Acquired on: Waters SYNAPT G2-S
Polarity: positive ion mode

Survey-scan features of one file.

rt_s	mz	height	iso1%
700	179.101	3.0e2	-
700	138.966	2.9e2	-
700	179.030	2.8e2	-
700	197.124	2.6e2	-
700	658.496	2.2e2	-
700	151.105	2.2e2	-
700	465.245	1.7e2	-
702	338.341	3.8e2	-
702	135.074	3.4e2	-
702	229.194	3.2e2	-
702	213.181	1.8e2	-
704	150.096	3.8e2	-
704	233.149	3.2e2	-
704	219.134	2.2e2	-
704	140.955	1.8e2	-
708	311.201	3.0e2	-
708	467.262	2.6e2	-
708	97.094	2.5e2	-
708	752.620	2.4e2	-
710	140.985	4.3e2	-
710	357.242	4.3e2	-
710	131.079	2.4e2	-
710	248.861	2.3e2	-
712	255.135	4.3e2	-
712	335.221	3.9e2	-
712	789.514	3.3e2	-
712	217.193	2.5e2	-
712	208.152	1.9e2	-
714	295.225	3.2e2	-
716	451.182	3.6e2	-
716	91.022	2.7e2	-
716	145.948	2.4e2	-
716	356.304	1.7e2	-
719	97.069	4.4e2	-
719	135.060	3.8e2	-
719	123.085	3.6e2	-
719	263.235	3.0e2	-
719	312.330	2.0e2	-
721	143.976	3.5e2	-
721	174.145	2.7e2	-
721	429.302	1.5e2	-
723	341.200	3.8e2	-
723	101.957	3.6e2	-
723	121.058	3.2e2	-
725	317.210	4.0e2	-
725	540.343	3.4e2	-
725	441.307	2.8e2	-
727	133.095	3.0e2	-
727	165.067	2.6e2	-
729	177.158	4.5e2	-
729	523.207	3.4e2	-
729	149.126	2.8e2	-
729	319.228	2.4e2	-
732	451.179	3.4e2	-
732	181.101	3.0e2	-
734	113.053	3.6e2	-
734	255.172	3.5e2	-
734	205.192	3.0e2	-
734	147.059	1.5e2	-
736	279.231	4.7e2	-
736	284.236	4.6e2	-
736	255.228	4.4e2	-
736	158.090	3.6e2	-
736	350.258	2.8e2	-
736	175.107	2.5e2	-
736	785.313	2.4e2	-
736	112.088	1.7e2	-
736	117.064	1.7e2	-
738	237.219	4.5e2	-
738	245.878	4.1e2	-
738	241.066	2.3e2	-
738	275.198	1.7e2	-
739	354.288	3.7e2	-
739	341.195	3.0e2	-
739	411.317	2.5e2	-
739	100.503	2.5e2	-
739	583.485	2.2e2	-
741	183.109	4.4e2	-
741	81.063	3.8e2	-
741	162.097	3.8e2	-
741	705.538	3.7e2	-
744	620.177	4.6e2	-
744	213.885	3.6e2	-
744	312.326	3.3e2	-
744	221.148	2.6e2	-
744	83.054	2.4e2	-
744	137.090	2.2e2	-
748	204.119	3.5e2	-
748	247.241	3.3e2	-
748	271.093	3.0e2	-
748	370.359	2.9e2	-
748	343.224	2.9e2	-
748	223.167	2.4e2	-
748	579.364	2.1e2	-
750	415.257	4.2e2	-
750	449.271	3.5e2	-
750	327.203	3.0e2	-
751	173.128	4.5e2	-
751	705.525	2.6e2	-
751	191.175	2.3e2	-
751	522.610	2.1e2	-
752	269.246	4.6e2	-
752	192.141	4.1e2	-
752	236.163	3.9e2	-
752	95.078	3.8e2	-
752	301.074	3.7e2	-
752	639.419	3.6e2	-
752	281.100	3.4e2	-
752	194.114	2.2e2	-
754	247.238	3.1e2	-
754	381.117	2.6e2	-
754	195.136	2.6e2	-
755	463.313	4.7e2	-
755	523.316	4.4e2	-
755	219.209	4.2e2	-
755	507.336	4.0e2	-
755	733.577	3.9e2	-
755	255.229	3.1e2	-
759	295.199	4.2e2	-
759	397.302	4.1e2	-
759	345.282	3.6e2	-
759	729.522	3.6e2	-
759	321.241	3.4e2	-
759	199.144	3.4e2	-
759	355.228	3.0e2	-
759	121.095	2.8e2	-
760	350.260	4.4e2	-
760	435.259	3.7e2	-
760	305.250	3.5e2	-
762	263.237	4.7e2	-
762	396.218	4.0e2	-
762	455.347	3.3e2	-
762	113.053	3.2e2	-
762	379.229	3.1e2	-
762	393.305	3.1e2	-
764	249.181	4.7e2	-
764	425.337	3.0e2	-
766	719.533	4.4e2	-
766	693.522	3.7e2	-
766	476.180	3.6e2	-
766	621.393	2.1e2	-
768	929.739	4.0e2	-
768	730.524	3.9e2	-
768	399.332	3.6e2	-
771	245.224	4.2e2	-
771	551.350	3.1e2	-
773	196.152	4.4e2	-
773	72.930	3.7e2	-
773	206.099	2.7e2	-
775	91.497	4.6e2	-
775	522.613	3.6e2	-
775	270.279	3.1e2	-
775	760.610	2.4e2	-
777	658.489	4.4e2	-
777	928.743	4.3e2	-
777	692.515	4.0e2	-
777	245.146	3.5e2	-
777	88.994	2.8e2	-
777	425.332	2.7e2	-
777	135.085	2.4e2	-
779	719.557	4.2e2	-
779	455.345	4.2e2	-
779	121.057	3.5e2	-
779	285.241	3.3e2	-
779	460.207	2.9e2	-
779	490.230	2.6e2	-
781	610.202	4.8e2	-
781	281.101	4.1e2	-
781	457.247	3.6e2	-
781	194.114	3.5e2	-
781	286.220	3.1e2	-
784	121.069	4.2e2	-
784	201.109	4.0e2	-
784	295.203	3.4e2	-
784	191.086	3.4e2	-
784	451.184	3.4e2	-
784	483.382	3.1e2	-
784	610.211	2.8e2	-
784	482.416	2.7e2	-
786	523.485	4.7e2	-
786	150.081	4.3e2	-
786	150.060	4.0e2	-
786	69.986	3.9e2	-
786	205.141	3.6e2	-
786	138.060	3.5e2	-
786	114.085	3.3e2	-
788	197.125	3.7e2	-
788	526.445	3.5e2	-
790	350.260	4.7e2	-
790	139.081	4.5e2	-
790	177.072	4.2e2	-
790	127.080	2.7e2	-
792	102.947	4.7e2	-
792	162.084	4.3e2	-
792	413.301	3.9e2	-
792	159.061	3.8e2	-
792	127.973	3.2e2	-
792	263.235	3.2e2	-
792	499.349	3.2e2	-
796	270.146	4.5e2	-
